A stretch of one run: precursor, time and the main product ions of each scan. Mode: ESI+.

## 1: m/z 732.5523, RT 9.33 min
- +++ (>20%): 89.061,591.546
- ++ (5-20%): 83.087,95.087,97.102,109.103,133.088
- + (<5%): 87.045,93.071,111.118,121.103,123.118,135.118,135.860,177.113,261.260,353.308,547.338

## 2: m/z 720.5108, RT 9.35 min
- +++ (>20%): 89.061,133.088
- ++ (5-20%): 87.045,117.093,177.115,579.518
- + (<5%): 121.078,131.072,157.160,201.185,221.142,245.214,644.936,720.520

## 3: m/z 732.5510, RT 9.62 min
- +++ (>20%): 89.061,591.546
- ++ (5-20%): 83.086,95.087,109.103,133.088,177.115,547.341
- + (<5%): 87.045,97.103,115.966,117.093,123.118,135.118,137.134,282.283,353.310,503.310

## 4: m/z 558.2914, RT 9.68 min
- +++ (>20%): 89.060,133.087,209.119,237.114,415.259
- ++ (5-20%): 177.113
- + (<5%): 87.045,114.141,117.091,131.070,221.140,283.177,293.179,327.204,371.230,411.169,457.176,513.232

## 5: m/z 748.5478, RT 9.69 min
- +++ (>20%): 607.545
- ++ (5-20%): 89.061,95.087,109.103,111.119,121.103,133.088,353.310
- + (<5%): 83.087,97.103,98.940,286.172,329.274,382.967,387.943,395.985,479.413,526.656

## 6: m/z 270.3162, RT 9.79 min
- +++ (>20%): 57.070,270.318
- ++ (5-20%): 173.176,237.124

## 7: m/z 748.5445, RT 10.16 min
- +++ (>20%): 89.061,133.088,607.542
- ++ (5-20%): 83.087,85.102,87.045,95.087,97.102,109.103,117.093,177.115,353.311
- + (<5%): 121.103,229.220,279.272,322.318,329.275,748.545

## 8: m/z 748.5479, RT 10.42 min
- +++ (>20%): 607.542
- ++ (5-20%): 83.087,89.061,95.087,109.103,133.088,353.312
- + (<5%): 97.103,105.071,121.103,135.119,155.012,167.982,177.115,279.274,313.280,329.275,607.422

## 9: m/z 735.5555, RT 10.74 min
- +++ (>20%): 89.061,90.064,133.088,134.091
- ++ (5-20%): 87.045,91.065,135.093,177.115,178.119,549.349,550.351,594.534,735.561
- + (<5%): 88.049,95.087,179.119,548.346,563.516

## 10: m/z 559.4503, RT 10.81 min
- +++ (>20%): 89.059,90.062,133.085,134.089,373.233,374.236
- ++ (5-20%): 91.063,135.090,177.112,178.115,179.117,372.231
- + (<5%): 87.044,92.067,136.093,222.141,285.181,329.206

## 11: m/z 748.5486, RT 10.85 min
- +++ (>20%): 607.542
- ++ (5-20%): 83.087,89.061,95.087,97.103,109.103,133.088,167.983,353.312
- + (<5%): 121.103,135.119,279.274,313.280,322.316,329.275,427.232,492.256,607.365

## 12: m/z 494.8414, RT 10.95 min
- +++ (>20%): 89.060,133.086
- ++ (5-20%): 144.077,177.112,188.103,283.176
- + (<5%): 69.070,71.085,73.065,87.044,131.071,134.090,166.090,195.123,210.116,221.139,239.149,333.190

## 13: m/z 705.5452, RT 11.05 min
- +++ (>20%): 89.061,133.088,564.518
- ++ (5-20%): 81.071,83.087,87.045,90.064,91.065,95.087,109.103,134.091,135.093,177.115,505.321,506.324,563.516
- + (<5%): 97.103,121.103

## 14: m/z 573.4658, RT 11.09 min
- +++ (>20%): 89.059,90.063,133.085,134.089,373.233,374.236
- ++ (5-20%): 91.064,135.090,177.112,178.115,179.117,372.231
- + (<5%): 87.044,92.067,136.093,222.142,284.179,285.181

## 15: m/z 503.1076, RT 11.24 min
- +++ (>20%): 73.046,89.059,149.044,167.055,281.051,299.062,344.976
- ++ (5-20%): 91.057,133.085,221.084,239.094,283.031,359.028,415.038
- + (<5%): 114.072,177.112,326.964,341.017

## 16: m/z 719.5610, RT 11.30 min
- +++ (>20%): 89.061,90.064,133.088,134.091
- ++ (5-20%): 87.045,91.065,135.093,177.115,178.118,504.318,505.322,506.324
- + (<5%): 88.048,132.076,175.099,179.120,221.140,222.146

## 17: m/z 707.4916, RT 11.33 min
- +++ (>20%): 89.061,133.088,327.207,495.275,551.339
- ++ (5-20%): 177.115,283.178,439.212,607.403,663.467
- + (<5%): 87.045,117.092,195.127,221.142,239.153,327.160

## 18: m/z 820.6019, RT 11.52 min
- +++ (>20%): 89.060,133.087,177.114,635.392
- ++ (5-20%): 131.071,221.141
- + (<5%): 117.092,175.097,219.125,265.166,283.177,309.191,327.203,353.219,371.237,515.227,591.356,752.533

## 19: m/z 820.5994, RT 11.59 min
- +++ (>20%): 89.060,133.087,177.114,635.391
- ++ (5-20%): 131.071,175.098,221.141
- + (<5%): 117.092,149.923,223.744,250.716,265.167,283.180,309.194,388.919,397.245,591.361,752.518

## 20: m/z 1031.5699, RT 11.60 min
- +++ (>20%): 559.519,1031.575
- ++ (5-20%): 369.299,495.332,975.519
- + (<5%): 104.008,586.423,798.090

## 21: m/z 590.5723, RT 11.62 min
- +++ (>20%): 89.060,133.086,195.123
- ++ (5-20%): 177.112
- + (<5%): 79.076,107.071,151.096,189.982,197.851

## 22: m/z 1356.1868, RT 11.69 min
- +++ (>20%): 815.709,816.712
- ++ (5-20%): 563.464,564.468
- + (<5%): 537.485,538.494,551.504,559.470,560.474,573.483,574.490,964.962,1125.798

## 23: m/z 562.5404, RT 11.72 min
- +++ (>20%): 89.061,133.088,195.125,562.535
- ++ (5-20%): 151.098,177.115,227.204
- + (<5%): 87.045,107.071,195.094,195.103,232.090,363.313,377.329,405.188,434.059

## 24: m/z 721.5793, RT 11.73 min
- +++ (>20%): 397.283
- ++ (5-20%): 347.297
- + (<5%): 89.061,196.909,397.221,531.425,666.204

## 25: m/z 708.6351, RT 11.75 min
- +++ (>20%): 89.061,133.088,327.208,439.212,495.275,551.339,607.403,663.468
- ++ (5-20%): 87.045,177.115,239.154,283.181,383.149,708.638
- + (<5%): 195.126,221.142,327.161,496.278

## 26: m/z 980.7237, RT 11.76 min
- +++ (>20%): 227.201,255.232,283.263
- ++ (5-20%): 980.715
- + (<5%): 99.044,111.044,133.086,155.070,255.263,283.211,553.523

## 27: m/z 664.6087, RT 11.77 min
- +++ (>20%): 89.059,133.085,283.175,496.269,552.332
- ++ (5-20%): 177.112,195.122,239.149,383.141,384.145,439.204,440.208,495.266,551.330,608.395,664.602
- + (<5%): 87.044,607.395

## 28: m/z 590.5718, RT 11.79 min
- +++ (>20%): 89.060,133.086,195.123
- ++ (5-20%): 151.097,177.112
- + (<5%): 87.044,107.070,377.327

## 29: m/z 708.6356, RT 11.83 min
- +++ (>20%): 89.061,133.088,327.208,439.212,495.275,551.340,607.403,663.466
- ++ (5-20%): 87.045,177.115,239.152,283.180,383.148,708.639
- + (<5%): 195.124,221.141,327.086,435.443

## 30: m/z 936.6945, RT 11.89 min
- +++ (>20%): 227.201,255.232,283.264
- ++ (5-20%): 133.086,936.687
- + (<5%): 99.044,111.044,176.902,177.113,225.898,283.234,352.109,381.266

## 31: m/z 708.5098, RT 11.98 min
- +++ (>20%): 89.061,133.088,327.207,439.212,495.275,551.340,607.403,663.466,708.508
- ++ (5-20%): 177.115,383.148
- + (<5%): 87.045,117.092,195.124,239.152,283.180,327.084,551.187

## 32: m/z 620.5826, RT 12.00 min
- +++ (>20%): 89.060,133.086,239.149
- ++ (5-20%): 151.096,177.112,195.123
- + (<5%): 85.101,87.044,88.121,96.045,107.070,121.850,122.848,240.118,421.352,620.577

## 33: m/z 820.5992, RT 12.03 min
- +++ (>20%): 89.060,133.086,177.112,635.386
- ++ (5-20%): 131.070,175.097,283.176
- + (<5%): 117.091,221.139,265.164,299.169,309.193,367.195,371.772,390.874,565.389,566.394,752.526

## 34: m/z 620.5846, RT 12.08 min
- +++ (>20%): 89.060,133.086,239.149
- ++ (5-20%): 151.096,177.112,195.123
- + (<5%): 85.101,87.044,96.044,620.580

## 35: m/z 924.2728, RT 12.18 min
- +++ (>20%): 285.010,299.062,355.070,359.028,371.101,429.089
- ++ (5-20%): 149.044,167.055,223.063,225.043,268.979,281.051,341.018,445.120
- + (<5%): 221.084,324.987,373.081,679.599

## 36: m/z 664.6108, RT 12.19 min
- +++ (>20%): 89.059,133.085,283.175,496.269
- ++ (5-20%): 177.112,195.122,239.149,383.141,384.144,439.203,440.207,495.266,552.332,608.395,664.603
- + (<5%): 100.112,282.278,551.328

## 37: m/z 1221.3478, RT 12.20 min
- +++ (>20%): 149.046,281.055,285.013,299.065,355.073,356.074,357.072,359.031,360.030,361.031,371.106,429.094
- ++ (5-20%): 225.044,268.980,286.014,341.019,430.095,431.094

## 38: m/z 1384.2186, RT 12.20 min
- +++ (>20%): 815.709,816.712
- ++ (5-20%): 591.496,592.500
- + (<5%): 228.776,402.890,523.472,551.502,559.471,573.484,817.719,1013.811

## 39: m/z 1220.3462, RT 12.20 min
- +++ (>20%): 281.052,285.011,299.063,341.019,355.071,359.029,371.103,429.091
- ++ (5-20%): 149.045,221.085,223.065,225.044,239.096,268.979,324.989,415.038,445.126,1003.365

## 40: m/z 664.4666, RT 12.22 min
- +++ (>20%): 89.059,133.086,283.176,496.269,552.333,664.468
- ++ (5-20%): 177.112,195.122,239.149,384.144,439.204,440.206,495.267,551.329,608.394
- + (<5%): 85.101,87.044,383.143

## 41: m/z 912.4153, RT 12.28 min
- +++ (>20%): 119.085,869.372
- ++ (5-20%): 223.052,226.987,263.083,277.159,309.279,341.130,381.163,395.237,459.210,539.174,555.170,633.217,673.247,751.294,791.326
- + (<5%): 515.138

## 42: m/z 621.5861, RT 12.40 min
- +++ (>20%): 89.059,133.086,239.149,240.153
- ++ (5-20%): 90.063,134.089,177.112,195.123
- + (<5%): 96.044,145.916,151.096,159.118,310.307,346.260,422.360,463.105,536.441,621.586

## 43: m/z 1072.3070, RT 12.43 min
- +++ (>20%): 149.045,281.053,285.011,299.063,355.071,356.071,359.029,360.029,371.103,429.091,430.090
- ++ (5-20%): 223.064,225.044,268.979,286.011,300.063,341.020,372.104

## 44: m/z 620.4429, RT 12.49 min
- +++ (>20%): 89.060,133.086,239.149,620.441
- ++ (5-20%): 151.096,177.112,195.123
- + (<5%): 85.101,87.044

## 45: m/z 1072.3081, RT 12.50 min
- +++ (>20%): 285.010,299.063,355.071,356.072,359.029,360.031,371.103,429.091
- ++ (5-20%): 149.045,223.064,225.044,268.978,281.052,286.010,300.064,341.019,372.102,430.091

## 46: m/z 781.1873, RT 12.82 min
- +++ (>20%): 781.186
- ++ (5-20%): 356.071,357.068,358.068
- + (<5%): 149.044,283.049,287.007,299.062,300.062,301.060,302.061,355.069,359.067,361.026,362.026,373.100,374.100,432.088

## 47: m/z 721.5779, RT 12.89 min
- +++ (>20%): 397.283
- ++ (5-20%): 347.298
- + (<5%): 82.047,89.061,107.040,156.825,397.221,479.685

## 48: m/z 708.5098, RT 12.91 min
- +++ (>20%): 89.061,133.088,439.212,495.275,551.339,607.403,663.465,708.508
- ++ (5-20%): 87.045,117.093,177.115,327.207,383.149
- + (<5%): 85.102,195.124,221.140,239.152,413.163

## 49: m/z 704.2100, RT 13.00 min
- +++ (>20%): 89.061,133.088,223.068,285.015,299.068,355.077,359.035,371.109,563.515
- ++ (5-20%): 90.064,91.059,134.091,225.047,268.984,281.057,341.025,429.097,505.322

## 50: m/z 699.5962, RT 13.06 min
- +++ (>20%): 105.002
- ++ (5-20%): 83.087,85.102,89.007,97.103,111.118,429.312,699.604
- + (<5%): 81.071,86.991,89.000,95.086,99.118,123.012,125.134,177.024,357.288,375.300

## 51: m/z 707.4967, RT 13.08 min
- +++ (>20%): 439.212,440.216,495.275,496.279,552.343,608.407,664.470,707.505
- ++ (5-20%): 383.149,384.152,551.340,607.404
- + (<5%): 327.083,495.190,496.150,496.190,552.238,663.466

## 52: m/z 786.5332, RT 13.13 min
- +++ (>20%): 124.086,495.265,496.268,552.331,608.394,664.456
- ++ (5-20%): 125.090,439.203,440.206,551.328,607.390
- + (<5%): 383.141,384.144,663.452

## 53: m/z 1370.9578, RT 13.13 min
- +++ (>20%): 439.203,495.265,551.328,607.390,663.452
- ++ (5-20%): 383.141,708.510
- + (<5%): 327.078,440.206,496.268,497.272,552.331,608.394,609.396,664.456,665.459

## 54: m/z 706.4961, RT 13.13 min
- +++ (>20%): 439.212,495.275,551.340,607.403,663.467
- ++ (5-20%): 383.149
- + (<5%): 327.085,439.138,495.104,495.150,495.189,551.188,551.234,607.232,607.287

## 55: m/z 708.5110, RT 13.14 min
- +++ (>20%): 439.215,440.219,495.279,496.282,551.343,552.346,608.411,664.474
- ++ (5-20%): 383.151,384.155,496.193,607.407
- + (<5%): 495.190,496.155,552.198,552.242,608.289,663.471

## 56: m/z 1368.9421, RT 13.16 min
- +++ (>20%): 439.211,495.273,551.336,607.400,663.464
- ++ (5-20%): 383.146
- + (<5%): 327.083,495.103,495.145,495.188,551.185,551.234,564.515,607.225,607.287,663.263,663.329

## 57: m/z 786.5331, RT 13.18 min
- +++ (>20%): 124.086,495.266,551.329,607.392,663.454
- ++ (5-20%): 439.204
- + (<5%): 383.141

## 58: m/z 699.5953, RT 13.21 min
- +++ (>20%): 105.002
- ++ (5-20%): 83.087,85.102,89.007,97.103,429.312,699.596
- + (<5%): 89.061,99.118,111.118,123.012,125.134,177.023,357.288,375.300

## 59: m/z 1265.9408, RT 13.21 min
- +++ (>20%): 685.435,686.438,687.441
- ++ (5-20%): 604.500
- + (<5%): 128.004,603.500,605.508,685.297,685.573,845.213,976.665

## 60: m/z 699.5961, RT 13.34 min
- +++ (>20%): 105.002
- ++ (5-20%): 83.087,85.102,89.007,97.103,111.118,429.312,699.603
- + (<5%): 99.118,123.013,125.134,357.289,375.301

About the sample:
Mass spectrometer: Orbitrap ID-X
Run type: blank
Method: Orbitrap ID-X LC-MS/MS
Title: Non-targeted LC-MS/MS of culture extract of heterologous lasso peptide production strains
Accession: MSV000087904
